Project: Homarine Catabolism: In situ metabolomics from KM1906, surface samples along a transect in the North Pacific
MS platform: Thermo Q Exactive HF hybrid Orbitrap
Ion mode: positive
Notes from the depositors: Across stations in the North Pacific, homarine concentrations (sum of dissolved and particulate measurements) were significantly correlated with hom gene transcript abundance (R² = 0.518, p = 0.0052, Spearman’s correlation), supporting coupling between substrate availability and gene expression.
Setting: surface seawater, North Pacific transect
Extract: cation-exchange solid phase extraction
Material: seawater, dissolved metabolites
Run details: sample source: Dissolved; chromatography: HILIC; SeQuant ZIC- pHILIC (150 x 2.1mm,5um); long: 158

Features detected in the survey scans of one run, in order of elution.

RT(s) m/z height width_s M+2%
4 108.045 6.5e4 6 -
4 123.920 5.1e4 7 -
4 181.122 4.6e4 11 -
8 133.134 5.9e4 27 -
8 127.076 3.8e4 12 -
8 127.112 2.6e4 20 -
8 103.132 2.2e4 10 -
9 367.094 7.3e4 11 -
9 408.146 6.2e4 7 -
9 68.050 6.0e4 8 -
9 179.064 5.3e4 21 -
9 436.343 5.0e4 134 -
9 130.065 4.8e4 36 -
9 136.076 4.1e4 19 -
9 211.108 4.0e4 11 -
9 438.193 3.7e4 7 -
10 521.359 7.5e4 21 -
10 140.144 3.8e4 23 -
10 208.191 3.4e4 13 -
10 215.164 3.0e4 16 -
10 66.035 2.8e4 18 -
10 82.066 2.6e4 21 -
10 452.295 2.5e4 12 -
10 120.056 2.4e4 17 -
10 196.081 2.4e4 21 -
11 141.113 6.0e4 5 -
11 150.128 2.8e4 30 -
11 436.178 2.6e4 6 -
12 136.112 3.0e4 28 -
12 112.089 2.8e4 10 -
12 208.181 1.7e4 9 -
13 358.202 6.6e4 91 -
13 312.230 5.3e4 12 -
13 324.217 4.0e4 10 -
13 319.055 2.3e4 19 -
14 286.213 3.3e4 72 -
14 208.935 3.0e4 16 -
14 358.234 2.8e4 30 -
14 382.083 2.1e4 21 -
14 354.099 4.4e4 21 -
14 388.212 3.5e4 18 -
14 186.149 3.2e4 10 -
14 383.114 2.5e4 17 -
14 325.081 2.3e4 6 -
14 478.865 2.2e4 44 -
15 338.056 3.1e4 9 -
15 460.270 2.7e4 28 -
15 96.056 2.7e4 10 -
15 141.984 1.7e4 74 -
15 230.916 1.6e4 18 -
16 208.170 2.0e4 47 -
16 180.102 1.8e4 27 -
16 382.877 1.8e4 89 -
17 186.953 2.8e4 56 -
17 109.065 1.9e4 54 -
17 93.070 1.7e4 7 -
17 302.305 1.6e4 9 -
18 141.114 7.2e4 10 -
18 183.030 2.2e4 21 -
18 209.013 2.0e4 46 -
18 131.163 1.8e4 11 -
19 306.181 1.7e4 18 -
19 166.975 1.6e4 82 -
20 144.102 1.6e4 10 -
20 270.038 1.6e4 48 -
21 125.082 2.2e4 71 -
21 381.384 1.6e4 12 -
21 153.102 1.5e4 7 -
22 139.988 4.6e4 86 -
22 325.081 1.8e4 6 -
22 193.095 1.8e4 11 -
22 709.517 1.6e4 5 -
22 130.123 1.6e4 7 -
22 138.091 1.5e4 15 -
23 184.038 2.3e4 77 -
24 139.112 2.9e4 17 -
24 181.015 1.9e4 31 -
24 210.029 1.7e4 8 -
24 126.066 1.5e4 9 -
25 135.102 4.8e4 42 -
25 138.066 2.5e4 46 -
25 428.276 2.3e4 58 -
25 287.121 1.8e4 27 -
26 227.371 2.0e4 7 -
26 552.872 1.8e4 40 -
26 334.310 1.6e4 7 -
27 168.946 3.2e4 57 -
27 313.176 2.4e4 74 -
27 185.117 2.0e4 48 -
27 153.077 1.7e4 6 -
27 162.985 1.6e4 16 -
28 150.092 2.1e4 74 -
28 72.045 1.6e4 7 -
28 182.027 1.5e4 16 -
28 318.301 1.8e4 23 -
29 384.146 1.7e4 22 -
29 108.045 1.7e4 6 -
31 105.034 1.8e4 12 -
31 234.134 1.8e4 35 -
31 60.058 1.5e4 50 -
33 342.108 5.8e4 85 -
35 124.112 1.8e4 20 -
35 227.367 1.7e4 13 -
35 302.306 1.7e4 24 -
35 164.107 1.6e4 26 -
37 371.327 1.7e4 24 -
38 422.870 1.6e4 7 -
39 227.363 1.9e4 16 -
40 256.059 2.3e4 44 -
40 153.128 1.7e4 29 -
40 157.170 1.5e4 23 -
41 288.113 4.7e4 62 -
41 213.065 1.8e4 19 -
41 196.081 1.7e4 19 -
41 208.181 1.5e4 34 -
42 191.128 1.8e4 63 -
42 394.353 1.6e4 45 -
42 104.108 1.5e4 16 -
42 255.075 2.4e4 76 -
43 104.037 1.9e4 53 -
44 120.081 2.2e4 13 -
44 208.935 1.8e4 9 -
44 117.066 1.7e4 31 -
45 96.056 4.0e4 17 -
45 111.067 2.8e4 20 -
45 120.056 2.6e4 21 -
46 261.144 1.8e4 13 -
46 152.128 1.5e4 9 -
47 71.050 2.6e4 20 -
47 106.066 2.6e4 10 -
47 113.046 1.8e4 9 -
47 108.045 1.7e4 43 -
48 408.146 1.8e4 12 -
48 182.027 1.5e4 8 -
48 399.892 1.5e4 25 -
50 157.123 2.0e4 14 -
50 325.081 2.0e4 25 -
50 170.118 1.8e4 4 -
50 70.041 1.8e4 18 -
50 227.212 1.6e4 42 -
50 371.327 1.5e4 6 -
51 227.201 2.0e4 33 -
51 420.332 1.9e4 39 -
51 138.091 1.6e4 21 -
51 264.160 1.6e4 22 -
51 105.070 1.5e4 42 -
52 322.911 1.7e4 54 -
52 126.066 1.7e4 37 -
52 218.212 1.7e4 63 -
52 124.112 1.6e4 21 -
52 202.144 1.6e4 68 -
52 84.045 1.5e4 15 -
54 318.028 3.2e4 113 -
54 399.109 1.9e4 12 -
55 141.114 7.6e4 44 -
55 158.097 3.3e4 17 -
55 318.300 1.7e4 6 -
55 464.374 1.6e4 27 -
56 149.014 1.5e4 26 -
56 78.956 1.5e4 15 -
57 334.945 2.0e4 24 -
57 165.139 1.7e4 75 -
58 400.888 6.1e4 116 -
58 212.033 3.2e4 73 -
59 227.356 1.9e4 17 -
60 243.055 2.9e4 77 -
60 209.154 1.7e4 39 -
60 88.022 1.6e4 61 -
60 213.065 1.5e4 38 -
61 339.088 3.2e4 65 -
61 371.327 1.9e4 12 -
61 240.233 1.8e4 33 -
61 193.095 1.7e4 53 -
61 302.306 1.6e4 32 -
61 100.040 1.6e4 42 -
61 330.264 1.5e4 33 -
62 187.127 3.0e4 101 -
62 343.154 1.6e4 35 -
63 316.285 2.0e4 23 -
65 191.111 1.9e4 71 -
65 537.167 1.6e4 23 -
65 183.102 1.6e4 26 -
65 65.027 1.5e4 12 -
66 186.185 2.6e4 9 -
68 208.935 2.1e4 25 -
68 251.985 1.6e4 35 -
68 264.160 1.6e4 18 -
70 314.148 2.2e4 30 -
71 474.894 2.8e4 113 -
71 278.903 2.2e4 38 -
71 355.369 2.0e4 70 -
71 227.350 2.0e4 16 -
71 172.097 1.7e4 43 -
71 197.154 1.6e4 7 -
71 482.406 1.5e4 10 -
72 226.211 2.0e4 32 -
72 210.029 1.6e4 11 -
72 112.112 1.6e4 21 -
75 401.888 1.5e4 26 -
76 148.039 1.5e4 8 -
